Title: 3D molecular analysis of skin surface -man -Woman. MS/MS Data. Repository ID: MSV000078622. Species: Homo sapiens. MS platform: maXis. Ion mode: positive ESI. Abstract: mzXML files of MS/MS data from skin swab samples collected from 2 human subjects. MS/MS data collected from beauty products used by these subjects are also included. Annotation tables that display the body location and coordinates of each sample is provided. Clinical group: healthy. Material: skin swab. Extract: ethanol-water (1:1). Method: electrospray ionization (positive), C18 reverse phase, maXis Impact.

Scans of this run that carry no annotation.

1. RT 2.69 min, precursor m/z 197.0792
-----
92.998 (39%)
125.955 (32%)
134.054 (25%)
135.001 (26%)
136.073 (36%)
139.049 (39%)
144.047 (46%)
150.993 (35%)
153.047 (36%)
156.135 (28%)
162.056 (60%)
177.006 (47%)
180.970 (32%)
195.043 (32%)
195.068 (56%)
197.080 (100%)
-----

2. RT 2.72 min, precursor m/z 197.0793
-----
93.067 (37%)
109.070 (31%)
114.988 (38%)
133.090 (28%)
133.109 (44%)
140.046 (28%)
145.054 (35%)
161.095 (34%)
170.059 (22%)
177.056 (35%)
177.109 (39%)
195.040 (23%)
195.120 (12%)
197.079 (100%)
-----

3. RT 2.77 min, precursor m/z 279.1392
-----
108.080 (100%)
133.088 (79%)
154.075 (71%)
176.126 (71%)
177.056 (67%)
193.016 (67%)
207.076 (79%)
211.001 (81%)
211.076 (67%)
221.112 (81%)
222.096 (76%)
225.158 (69%)
226.094 (67%)
229.036 (95%)
229.123 (72%)
237.090 (74%)
242.148 (79%)
249.068 (100%)
251.105 (78%)
258.090 (88%)
258.176 (83%)
277.112 (79%)
-----

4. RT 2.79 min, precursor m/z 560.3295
-----
109.067 (57%)
129.067 (60%)
131.070 (54%)
151.037 (57%)
181.049 (100%)
199.062 (64%)
244.205 (60%)
263.128 (57%)
265.168 (54%)
270.192 (58%)
281.142 (55%)
314.066 (56%)
320.115 (54%)
344.113 (55%)
391.211 (62%)
434.055 (64%)
450.308 (59%)
478.132 (57%)
499.274 (69%)
546.298 (52%)
550.567 (87%)
560.326 (69%)
-----

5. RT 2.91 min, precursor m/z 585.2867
-----
130.041 (17%)
201.036 (15%)
204.997 (16%)
249.122 (17%)
296.087 (16%)
305.179 (17%)
335.139 (15%)
337.069 (18%)
337.986 (16%)
363.141 (14%)
372.142 (16%)
388.072 (15%)
397.006 (16%)
411.115 (19%)
421.166 (23%)
449.345 (14%)
526.690 (14%)
541.647 (26%)
544.150 (17%)
582.263 (20%)
583.285 (56%)
585.286 (100%)
-----

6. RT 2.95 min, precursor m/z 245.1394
-----
103.057 (17%)
123.046 (21%)
136.996 (15%)
137.092 (15%)
139.070 (18%)
147.116 (25%)
153.094 (18%)
155.068 (21%)
167.067 (20%)
171.101 (100%)
177.088 (28%)
189.135 (20%)
197.079 (27%)
200.091 (23%)
214.114 (25%)
222.164 (25%)
225.179 (21%)
227.121 (24%)
237.025 (18%)
243.152 (17%)
243.233 (25%)
245.137 (53%)
-----

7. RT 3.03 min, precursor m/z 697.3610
-----
129.105 (18%)
137.057 (18%)
176.083 (18%)
228.130 (16%)
233.126 (17%)
254.150 (18%)
263.124 (20%)
269.111 (17%)
298.118 (16%)
416.076 (17%)
434.445 (16%)
435.171 (20%)
495.231 (23%)
561.807 (19%)
608.935 (24%)
635.386 (19%)
635.397 (27%)
636.370 (18%)
685.236 (20%)
693.560 (25%)
694.608 (20%)
697.361 (100%)
-----

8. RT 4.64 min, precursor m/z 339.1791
-----
141.941 (17%)
145.053 (13%)
149.099 (12%)
153.123 (14%)
165.976 (13%)
181.080 (13%)
213.134 (13%)
237.074 (15%)
244.097 (11%)
245.055 (13%)
247.047 (13%)
249.147 (12%)
265.185 (13%)
279.193 (12%)
281.122 (12%)
283.124 (15%)
292.152 (12%)
297.273 (16%)
321.109 (15%)
337.105 (11%)
337.206 (24%)
339.177 (100%)
-----

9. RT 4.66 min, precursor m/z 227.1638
-----
109.101 (41%)
110.057 (46%)
115.112 (46%)
139.094 (48%)
145.098 (57%)
167.961 (5%)
172.103 (52%)
182.879 (23%)
191.146 (47%)
192.139 (49%)
207.131 (53%)
208.212 (5%)
209.112 (42%)
216.989 (35%)
225.104 (40%)
225.206 (46%)
227.167 (100%)
-----

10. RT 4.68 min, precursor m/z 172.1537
-----
97.101 (73%)
101.121 (44%)
107.975 (62%)
115.050 (60%)
127.076 (73%)
128.103 (73%)
129.101 (98%)
142.121 (69%)
143.935 (60%)
155.055 (67%)
156.136 (100%)
170.161 (82%)
-----

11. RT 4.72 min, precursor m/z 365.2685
-----
101.063 (31%)
121.030 (39%)
122.057 (42%)
149.090 (26%)
157.121 (39%)
185.114 (37%)
208.097 (33%)
215.143 (34%)
241.229 (28%)
246.065 (37%)
254.182 (47%)
262.219 (100%)
267.081 (47%)
305.040 (45%)
306.017 (42%)
306.125 (29%)
308.271 (32%)
332.162 (27%)
334.960 (32%)
341.155 (27%)
346.198 (27%)
354.677 (34%)
-----

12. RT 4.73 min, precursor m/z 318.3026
-----
105.120 (30%)
127.056 (34%)
167.155 (21%)
171.143 (22%)
172.082 (24%)
183.170 (20%)
185.152 (18%)
188.957 (16%)
205.148 (17%)
224.120 (31%)
226.109 (26%)
245.192 (16%)
245.981 (12%)
256.268 (26%)
264.155 (22%)
278.236 (14%)
282.080 (16%)
300.300 (26%)
316.080 (24%)
316.302 (23%)
318.299 (100%)
-----

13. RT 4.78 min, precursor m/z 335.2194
-----
119.093 (13%)
134.996 (13%)
135.047 (20%)
141.089 (15%)
166.109 (17%)
167.070 (16%)
176.900 (25%)
200.860 (12%)
204.843 (14%)
229.201 (15%)
244.990 (14%)
248.133 (11%)
266.180 (12%)
273.170 (21%)
274.138 (14%)
275.081 (15%)
297.239 (13%)
314.984 (13%)
319.204 (15%)
319.233 (19%)
333.207 (12%)
335.219 (100%)
-----

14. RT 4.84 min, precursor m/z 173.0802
-----
125.134 (90%)
132.034 (93%)
158.003 (88%)
171.130 (100%)
-----

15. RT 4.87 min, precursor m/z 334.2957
-----
98.985 (31%)
165.095 (61%)
177.091 (61%)
208.108 (48%)
223.117 (43%)
226.121 (58%)
233.071 (46%)
245.018 (35%)
245.114 (49%)
262.250 (35%)
273.845 (27%)
277.181 (35%)
281.268 (48%)
289.146 (40%)
290.125 (48%)
299.167 (42%)
299.277 (51%)
306.139 (43%)
316.278 (67%)
332.198 (52%)
332.230 (35%)
334.299 (100%)
-----

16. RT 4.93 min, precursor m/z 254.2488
-----
109.028 (9%)
109.099 (18%)
123.114 (17%)
131.087 (23%)
143.971 (7%)
155.817 (16%)
176.152 (21%)
177.168 (10%)
181.021 (24%)
184.103 (17%)
189.064 (25%)
194.945 (9%)
210.071 (28%)
211.145 (20%)
213.881 (9%)
219.217 (18%)
234.142 (31%)
236.162 (14%)
237.191 (18%)
239.144 (16%)
254.246 (100%)
-----

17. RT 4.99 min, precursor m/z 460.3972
-----
100.075 (25%)
121.106 (27%)
143.053 (30%)
155.102 (29%)
174.029 (23%)
198.894 (22%)
200.094 (23%)
228.264 (26%)
230.248 (100%)
231.253 (41%)
283.174 (21%)
330.173 (27%)
359.121 (23%)
370.976 (25%)
386.975 (24%)
399.373 (21%)
400.989 (23%)
401.248 (23%)
407.298 (24%)
410.183 (28%)
458.385 (37%)
460.396 (72%)
-----

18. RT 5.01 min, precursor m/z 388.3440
-----
163.145 (34%)
175.197 (36%)
203.038 (36%)
205.156 (28%)
257.109 (24%)
263.725 (41%)
284.253 (24%)
298.245 (39%)
311.212 (38%)
311.268 (29%)
326.243 (34%)
326.290 (29%)
328.195 (23%)
330.180 (36%)
343.135 (24%)
353.142 (28%)
370.271 (26%)
372.330 (31%)
373.210 (40%)
373.260 (27%)
386.239 (31%)
388.340 (100%)
-----

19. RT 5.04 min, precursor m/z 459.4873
-----
130.857 (48%)
160.058 (48%)
162.914 (59%)
181.142 (78%)
217.153 (49%)
228.271 (48%)
230.250 (100%)
253.101 (43%)
257.930 (48%)
283.157 (45%)
307.855 (51%)
326.168 (57%)
327.204 (48%)
328.025 (43%)
330.159 (55%)
377.230 (57%)
378.159 (47%)
399.242 (46%)
401.256 (49%)
417.153 (40%)
423.260 (45%)
440.739 (52%)
-----

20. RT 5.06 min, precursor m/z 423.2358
-----
183.135 (14%)
193.052 (16%)
207.145 (15%)
208.111 (17%)
268.135 (24%)
278.877 (15%)
290.691 (20%)
322.702 (19%)
323.099 (23%)
325.170 (19%)
329.107 (15%)
335.204 (17%)
349.178 (15%)
351.155 (19%)
376.114 (19%)
378.155 (20%)
385.086 (19%)
402.888 (15%)
404.244 (15%)
421.174 (16%)
421.271 (18%)
423.235 (100%)
-----

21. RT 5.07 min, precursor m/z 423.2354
-----
126.118 (12%)
183.137 (12%)
193.085 (12%)
215.137 (15%)
240.232 (12%)
277.185 (14%)
283.023 (12%)
318.124 (13%)
333.167 (20%)
344.194 (14%)
355.198 (12%)
357.226 (14%)
369.260 (12%)
378.128 (12%)
392.235 (12%)
392.688 (12%)
403.708 (14%)
405.277 (12%)
412.249 (13%)
420.244 (12%)
421.256 (14%)
423.234 (100%)
-----

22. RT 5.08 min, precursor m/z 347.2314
-----
107.090 (51%)
110.105 (43%)
123.116 (42%)
141.089 (52%)
153.042 (51%)
157.091 (45%)
191.149 (51%)
235.044 (56%)
245.155 (55%)
287.198 (100%)
287.983 (43%)
288.209 (42%)
293.166 (46%)
299.129 (57%)
300.317 (46%)
303.159 (43%)
305.666 (58%)
311.100 (42%)
327.913 (41%)
341.210 (47%)
345.195 (55%)
347.229 (90%)
-----

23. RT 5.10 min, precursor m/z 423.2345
-----
119.083 (19%)
160.129 (19%)
171.138 (18%)
191.179 (20%)
196.959 (23%)
214.120 (24%)
272.727 (21%)
277.195 (20%)
285.930 (23%)
294.216 (18%)
337.131 (24%)
339.206 (19%)
366.215 (19%)
380.147 (19%)
380.721 (19%)
400.157 (18%)
407.294 (22%)
421.177 (17%)
421.230 (37%)
421.264 (62%)
421.310 (21%)
423.234 (100%)
-----

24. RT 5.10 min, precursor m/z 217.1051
-----
107.075 (14%)
168.018 (19%)
169.917 (14%)
174.986 (29%)
177.001 (14%)
177.968 (17%)
191.135 (22%)
195.120 (4%)
199.138 (17%)
201.004 (17%)
215.048 (14%)
215.085 (20%)
217.102 (100%)
-----

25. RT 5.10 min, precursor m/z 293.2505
-----
109.105 (22%)
123.066 (22%)
159.980 (18%)
160.101 (18%)
160.136 (100%)
161.138 (19%)
165.126 (27%)
179.096 (22%)
203.064 (22%)
214.123 (22%)
228.145 (24%)
239.129 (24%)
248.193 (20%)
259.172 (22%)
265.022 (20%)
273.226 (17%)
276.993 (23%)
277.201 (23%)
291.078 (26%)
291.122 (20%)
291.180 (26%)
291.204 (22%)
-----

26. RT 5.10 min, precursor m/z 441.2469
-----
93.070 (82%)
119.050 (80%)
171.142 (87%)
172.139 (83%)
179.149 (100%)
209.117 (80%)
236.205 (70%)
273.039 (80%)
286.172 (63%)
290.145 (78%)
293.166 (93%)
296.227 (76%)
322.205 (85%)
359.185 (63%)
381.203 (78%)
381.234 (72%)
383.128 (100%)
390.247 (74%)
396.209 (96%)
421.203 (85%)
434.245 (80%)
439.228 (89%)
-----

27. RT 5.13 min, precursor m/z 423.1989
-----
149.131 (9%)
165.090 (10%)
166.086 (14%)
221.148 (8%)
229.102 (11%)
243.140 (9%)
263.098 (13%)
275.154 (12%)
276.168 (10%)
291.136 (8%)
339.987 (9%)
363.175 (11%)
369.287 (8%)
383.148 (10%)
385.219 (8%)
387.276 (8%)
403.204 (10%)
405.224 (9%)
421.182 (10%)
421.255 (20%)
421.310 (9%)
423.198 (100%)
-----

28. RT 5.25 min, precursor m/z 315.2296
-----
133.017 (100%)
135.118 (62%)
137.099 (69%)
139.115 (60%)
167.111 (72%)
167.178 (69%)
207.136 (76%)
218.169 (74%)
221.035 (67%)
239.039 (67%)
244.093 (55%)
254.255 (83%)
258.116 (65%)
258.186 (74%)
261.217 (55%)
275.161 (98%)
279.232 (65%)
294.231 (67%)
295.223 (59%)
297.228 (72%)
313.179 (74%)
313.208 (71%)
-----

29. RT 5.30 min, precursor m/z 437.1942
-----
109.096 (2%)
143.110 (2%)
187.894 (2%)
193.063 (2%)
213.206 (2%)
298.138 (3%)
299.280 (3%)
300.117 (3%)
354.190 (2%)
356.955 (2%)
358.280 (2%)
372.384 (2%)
387.108 (2%)
390.203 (2%)
398.077 (2%)
403.280 (2%)
412.467 (2%)
417.708 (2%)
419.709 (2%)
435.216 (3%)
435.271 (4%)
437.193 (100%)
-----

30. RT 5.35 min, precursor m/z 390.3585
-----
102.087 (5%)
102.101 (5%)
211.137 (4%)
220.116 (5%)
231.131 (5%)
279.233 (5%)
280.125 (5%)
284.293 (17%)
285.298 (4%)
287.136 (4%)
290.243 (5%)
330.206 (4%)
331.321 (5%)
347.740 (6%)
355.282 (6%)
356.403 (4%)
357.226 (4%)
368.320 (5%)
373.306 (6%)
388.021 (5%)
388.209 (5%)
390.356 (100%)
-----

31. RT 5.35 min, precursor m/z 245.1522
-----
107.965 (17%)
119.043 (19%)
169.080 (11%)
198.989 (15%)
199.172 (15%)
205.961 (19%)
227.166 (21%)
245.149 (100%)
-----

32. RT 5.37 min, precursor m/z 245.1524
-----
109.063 (24%)
141.072 (72%)
174.129 (47%)
181.043 (31%)
193.091 (45%)
195.001 (45%)
197.060 (65%)
198.137 (62%)
213.090 (43%)
215.149 (66%)
216.180 (59%)
243.137 (64%)
245.151 (100%)
-----

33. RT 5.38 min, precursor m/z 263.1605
-----
78.892 (29%)
121.102 (27%)
130.998 (11%)
132.831 (15%)
141.075 (26%)
142.119 (19%)
148.194 (26%)
174.127 (25%)
186.990 (21%)
195.106 (20%)
212.939 (18%)
219.013 (18%)
242.132 (21%)
259.111 (11%)
261.069 (18%)
261.140 (29%)
263.162 (100%)
-----

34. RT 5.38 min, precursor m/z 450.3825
-----
109.099 (27%)
123.114 (40%)
135.005 (31%)
139.143 (32%)
209.137 (32%)
242.083 (32%)
254.150 (38%)
256.261 (29%)
263.098 (33%)
286.290 (35%)
310.118 (32%)
346.102 (28%)
347.161 (35%)
355.149 (31%)
377.157 (32%)
382.171 (39%)
396.158 (28%)
433.246 (32%)
447.248 (32%)
447.398 (29%)
448.388 (29%)
450.384 (100%)
-----

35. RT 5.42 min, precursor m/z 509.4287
-----
133.093 (20%)
137.822 (18%)
139.117 (18%)
149.995 (22%)
156.864 (19%)
227.983 (18%)
250.122 (20%)
250.191 (17%)
265.168 (18%)
266.209 (100%)
267.155 (17%)
295.163 (17%)
349.167 (22%)
355.127 (22%)
373.187 (17%)
390.880 (18%)
453.243 (17%)
455.313 (18%)
485.799 (24%)
490.358 (17%)
507.197 (18%)
507.311 (24%)
-----

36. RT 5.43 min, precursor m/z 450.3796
-----
107.048 (27%)
168.129 (24%)
205.116 (25%)
208.103 (27%)
208.948 (25%)
211.930 (26%)
218.137 (25%)
255.211 (25%)
264.275 (25%)
267.074 (26%)
269.205 (25%)
279.156 (24%)
283.171 (24%)
320.226 (27%)
328.191 (28%)
359.709 (39%)
395.224 (27%)
403.228 (24%)
431.232 (30%)
440.292 (32%)
447.226 (28%)
450.380 (100%)
-----

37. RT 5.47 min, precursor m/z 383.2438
-----
97.066 (36%)
107.053 (38%)
108.091 (31%)
246.156 (30%)
258.116 (24%)
271.168 (23%)
279.875 (27%)
282.277 (22%)
290.932 (24%)
303.100 (29%)
305.169 (29%)
331.143 (22%)
334.917 (24%)
340.167 (28%)
342.159 (29%)
365.036 (41%)
366.242 (31%)
368.317 (31%)
369.689 (22%)
381.145 (52%)
381.215 (29%)
383.242 (100%)
-----

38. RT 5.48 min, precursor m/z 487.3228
-----
95.086 (18%)
187.134 (16%)
193.130 (18%)
199.107 (19%)
226.181 (16%)
228.967 (21%)
245.127 (19%)
266.918 (17%)
294.217 (17%)
303.090 (18%)
356.226 (20%)
382.039 (18%)
388.660 (21%)
397.156 (27%)
415.156 (16%)
427.245 (20%)
449.788 (20%)
451.254 (18%)
467.255 (16%)
473.288 (30%)
485.418 (19%)
487.319 (100%)
-----

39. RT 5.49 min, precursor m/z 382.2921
-----
171.998 (26%)
185.136 (24%)
193.122 (64%)
205.091 (29%)
235.120 (22%)
281.178 (24%)
282.291 (52%)
283.234 (24%)
290.101 (28%)
291.191 (36%)
299.150 (28%)
303.233 (23%)
310.136 (23%)
324.155 (27%)
325.238 (23%)
343.659 (32%)
350.216 (23%)
363.279 (26%)
365.234 (29%)
380.222 (24%)
380.306 (25%)
382.292 (100%)
-----

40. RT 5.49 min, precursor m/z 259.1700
-----
109.103 (87%)
158.061 (80%)
174.986 (58%)
180.184 (73%)
199.116 (100%)
203.072 (67%)
205.125 (65%)
223.034 (69%)
234.075 (27%)
239.982 (64%)
243.214 (51%)
254.214 (69%)
257.087 (60%)
257.263 (91%)
-----

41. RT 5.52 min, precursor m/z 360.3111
-----
132.105 (16%)
133.074 (18%)
143.086 (16%)
151.150 (18%)
175.073 (18%)
211.962 (20%)
224.019 (20%)
228.085 (23%)
234.072 (22%)
237.221 (17%)
244.084 (17%)
253.089 (17%)
268.041 (16%)
286.930 (18%)
301.181 (17%)
304.067 (16%)
313.206 (23%)
327.193 (18%)
333.876 (19%)
341.187 (18%)
355.907 (17%)
360.313 (100%)
-----

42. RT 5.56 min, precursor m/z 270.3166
-----
102.013 (5%)
139.068 (4%)
153.074 (5%)
159.048 (6%)
199.096 (6%)
218.201 (1%)
219.181 (3%)
223.064 (2%)
226.166 (4%)
229.214 (4%)
239.119 (2%)
239.896 (4%)
243.770 (3%)
251.205 (6%)
255.189 (4%)
255.217 (3%)
268.279 (5%)
270.316 (100%)
-----

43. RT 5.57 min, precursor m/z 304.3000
-----
97.103 (9%)
107.088 (13%)
107.946 (9%)
113.841 (15%)
118.881 (2%)
130.039 (16%)
133.003 (19%)
136.111 (13%)
173.133 (16%)
183.100 (13%)
212.237 (3%)
232.094 (12%)
256.783 (2%)
259.073 (18%)
270.195 (12%)
284.284 (10%)
285.214 (14%)
304.301 (100%)
-----

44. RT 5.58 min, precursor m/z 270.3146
-----
121.111 (10%)
139.113 (8%)
140.107 (11%)
158.955 (5%)
159.189 (8%)
173.138 (8%)
195.184 (10%)
203.191 (6%)
225.200 (7%)
229.027 (8%)
245.061 (6%)
258.884 (6%)
267.272 (3%)
268.077 (10%)
268.262 (6%)
270.315 (100%)
-----

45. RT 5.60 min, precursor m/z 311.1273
-----
105.071 (19%)
125.101 (20%)
126.109 (14%)
136.117 (25%)
140.079 (15%)
142.939 (17%)
143.939 (18%)
163.074 (14%)
211.087 (18%)
228.232 (13%)
268.197 (22%)
270.258 (15%)
271.171 (16%)
271.260 (15%)
275.194 (20%)
293.209 (21%)
295.174 (13%)
305.245 (14%)
309.138 (19%)
309.173 (16%)
309.243 (16%)
311.125 (100%)
-----

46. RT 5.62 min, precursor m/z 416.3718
-----
196.192 (10%)
227.127 (10%)
268.178 (11%)
290.159 (14%)
307.150 (10%)
310.311 (11%)
311.339 (11%)
312.316 (11%)
319.144 (12%)
325.173 (15%)
330.213 (11%)
337.120 (17%)
353.703 (13%)
358.299 (10%)
359.139 (13%)
373.218 (13%)
375.216 (12%)
380.348 (12%)
401.220 (11%)
401.247 (12%)
414.392 (15%)
416.373 (100%)
-----

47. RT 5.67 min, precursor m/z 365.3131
-----
125.089 (8%)
130.996 (7%)
133.090 (8%)
143.105 (7%)
177.128 (8%)
212.925 (9%)
267.152 (7%)
271.925 (7%)
279.769 (6%)
281.298 (6%)
282.297 (7%)
303.175 (8%)
305.123 (6%)
308.770 (7%)
318.188 (8%)
320.732 (6%)
339.848 (7%)
341.089 (7%)
341.144 (6%)
347.217 (8%)
358.661 (8%)
365.314 (100%)
-----

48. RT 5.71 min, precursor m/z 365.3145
-----
98.987 (6%)
199.175 (7%)
225.074 (6%)
226.947 (8%)
230.016 (4%)
233.059 (6%)
248.114 (9%)
256.287 (6%)
257.269 (6%)
262.070 (6%)
281.292 (7%)
301.916 (5%)
304.109 (4%)
307.195 (5%)
315.316 (9%)
348.274 (5%)
349.207 (5%)
352.977 (5%)
363.197 (6%)
363.224 (5%)
363.262 (5%)
365.312 (100%)
-----

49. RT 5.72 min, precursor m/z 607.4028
-----
124.085 (11%)
133.084 (9%)
155.102 (12%)
175.073 (11%)
190.124 (10%)
243.121 (11%)
243.155 (10%)
254.144 (10%)
292.200 (10%)
305.214 (9%)
309.169 (12%)
343.133 (9%)
403.288 (8%)
406.965 (10%)
445.384 (13%)
499.278 (9%)
508.283 (9%)
555.274 (8%)
575.784 (10%)
591.329 (9%)
605.338 (14%)
607.403 (100%)
-----

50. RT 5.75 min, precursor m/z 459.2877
-----
102.089 (48%)
111.047 (49%)
115.097 (56%)
168.020 (44%)
189.047 (48%)
191.108 (52%)
223.156 (46%)
259.092 (45%)
276.764 (44%)
283.292 (47%)
290.942 (47%)
292.190 (57%)
313.148 (45%)
314.162 (47%)
326.143 (46%)
331.190 (53%)
359.155 (53%)
411.192 (57%)
439.169 (47%)
457.128 (44%)
457.304 (100%)
459.284 (78%)
-----

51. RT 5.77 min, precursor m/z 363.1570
-----
101.957 (20%)
109.898 (26%)
155.053 (21%)
175.094 (21%)
183.097 (18%)
221.121 (14%)
233.068 (35%)
265.259 (17%)
269.058 (22%)
275.088 (19%)
277.152 (19%)
285.194 (16%)
286.914 (20%)
301.184 (22%)
303.197 (19%)
317.142 (23%)
318.838 (12%)
360.347 (17%)
361.164 (24%)
361.209 (26%)
361.270 (14%)
363.157 (100%)
-----

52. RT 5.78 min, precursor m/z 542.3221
-----
93.888 (26%)
104.108 (29%)
125.096 (24%)
185.133 (25%)
214.085 (23%)
273.243 (26%)
300.186 (23%)
307.209 (25%)
311.202 (29%)
433.006 (27%)
446.229 (27%)
480.476 (30%)
500.993 (26%)
506.270 (28%)
509.998 (100%)
510.498 (30%)
512.618 (27%)
519.003 (25%)
521.510 (25%)
539.837 (31%)
540.360 (31%)
542.319 (40%)
-----

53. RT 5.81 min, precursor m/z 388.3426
-----
121.028 (7%)
123.116 (7%)
136.020 (6%)
158.108 (9%)
165.059 (7%)
170.023 (7%)
246.934 (8%)
269.251 (35%)
270.252 (10%)
307.265 (7%)
309.228 (8%)
327.189 (8%)
329.035 (7%)
343.209 (7%)
345.184 (8%)
350.246 (7%)
351.278 (7%)
360.170 (7%)
384.891 (9%)
385.696 (7%)
386.361 (17%)
388.342 (100%)
-----

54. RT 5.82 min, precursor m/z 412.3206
-----
119.085 (14%)
145.069 (13%)
191.094 (17%)
212.150 (15%)
227.067 (15%)
229.141 (15%)
232.218 (16%)
282.285 (13%)
286.977 (13%)
290.298 (17%)
295.235 (14%)
320.260 (18%)
344.138 (18%)
352.318 (13%)
353.213 (13%)
353.259 (16%)
355.259 (19%)
368.726 (16%)
410.268 (17%)
410.320 (14%)
410.764 (21%)
412.320 (100%)
-----

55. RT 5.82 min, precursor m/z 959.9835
-----
225.149 (65%)
226.225 (70%)
243.133 (71%)
257.141 (78%)
292.148 (95%)
312.143 (100%)
475.273 (70%)
487.305 (68%)
553.994 (76%)
564.352 (67%)
674.717 (73%)
681.277 (84%)
747.225 (70%)
785.377 (71%)
792.364 (76%)
926.207 (78%)
938.378 (76%)
956.479 (73%)
956.842 (71%)
957.082 (71%)
957.304 (67%)
957.984 (79%)
-----

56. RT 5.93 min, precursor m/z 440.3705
-----
130.091 (7%)
133.095 (8%)
135.084 (9%)
166.091 (11%)
203.135 (7%)
226.157 (7%)
239.141 (7%)
240.868 (7%)
259.134 (7%)
357.148 (7%)
359.257 (7%)
363.217 (9%)
368.099 (7%)
373.126 (7%)
385.181 (8%)
395.181 (7%)
409.092 (7%)
420.322 (7%)
429.461 (7%)
438.178 (7%)
438.278 (7%)
440.371 (100%)
-----

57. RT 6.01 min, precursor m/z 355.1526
-----
109.103 (10%)
229.838 (8%)
245.214 (9%)
269.252 (11%)
274.221 (10%)
279.230 (10%)
294.176 (8%)
296.295 (37%)
307.171 (8%)
308.141 (9%)
313.181 (34%)
314.186 (10%)
319.133 (10%)
331.195 (10%)
332.017 (8%)
332.197 (9%)
332.680 (10%)
337.215 (11%)
340.310 (9%)
352.758 (10%)
353.299 (14%)
355.152 (100%)
-----

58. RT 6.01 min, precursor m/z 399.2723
-----
139.949 (51%)
144.077 (64%)
171.109 (47%)
188.099 (59%)
247.025 (64%)
256.319 (53%)
263.060 (58%)
296.294 (100%)
297.296 (92%)
301.218 (59%)
309.194 (49%)
321.859 (52%)
323.256 (62%)
337.014 (51%)
355.198 (52%)
355.761 (58%)
357.153 (59%)
377.221 (53%)
396.790 (47%)
397.291 (77%)
397.387 (65%)
399.272 (49%)
-----

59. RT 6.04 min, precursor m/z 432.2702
-----
144.076 (10%)
177.112 (17%)
199.074 (9%)
210.120 (8%)
243.155 (8%)
266.151 (9%)
269.169 (15%)
340.211 (10%)
351.127 (9%)
352.705 (9%)
355.284 (9%)
359.177 (9%)
362.731 (9%)
367.149 (9%)
371.214 (9%)
402.765 (9%)
421.285 (9%)
429.276 (10%)
429.795 (8%)
430.228 (8%)
430.300 (9%)
432.268 (100%)
-----

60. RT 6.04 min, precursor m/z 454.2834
-----
119.087 (17%)
122.988 (16%)
124.077 (21%)
177.117 (18%)
188.104 (22%)
194.129 (21%)
199.026 (20%)
227.199 (18%)
311.184 (17%)
347.017 (20%)
355.063 (19%)
369.157 (17%)
371.159 (15%)
420.223 (19%)
439.315 (17%)
443.302 (21%)
450.764 (18%)
451.814 (33%)
452.235 (20%)
452.303 (28%)
452.362 (17%)
454.283 (100%)
-----

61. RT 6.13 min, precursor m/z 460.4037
-----
132.103 (9%)
135.081 (9%)
269.300 (11%)
285.052 (7%)
290.165 (7%)
292.298 (9%)
294.319 (10%)
312.329 (7%)
324.320 (8%)
368.359 (8%)
371.179 (10%)
376.678 (10%)
390.160 (10%)
402.357 (12%)
412.377 (9%)
437.115 (10%)
442.382 (8%)
450.806 (8%)
457.291 (11%)
458.290 (8%)
458.386 (12%)
460.399 (100%)
-----

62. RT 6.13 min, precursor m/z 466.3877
-----
123.079 (25%)
124.083 (30%)
149.099 (22%)
152.995 (24%)
195.140 (32%)
209.132 (24%)
219.214 (24%)
279.226 (23%)
285.207 (26%)
307.153 (23%)
333.149 (23%)
337.273 (24%)
361.360 (23%)
391.281 (25%)
401.256 (28%)
407.254 (26%)
419.110 (24%)
461.247 (22%)
463.413 (38%)
464.222 (26%)
464.368 (32%)
466.384 (100%)
-----

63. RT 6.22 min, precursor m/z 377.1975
-----
118.042 (6%)
147.867 (8%)
237.178 (6%)
256.233 (8%)
297.067 (7%)
297.239 (100%)
298.011 (7%)
298.241 (20%)
299.218 (9%)
321.252 (7%)
330.242 (7%)
334.141 (6%)
335.157 (8%)
338.217 (5%)
339.202 (7%)
341.261 (7%)
367.690 (7%)
375.142 (7%)
375.254 (8%)
375.328 (8%)
375.361 (14%)
377.198 (21%)
-----
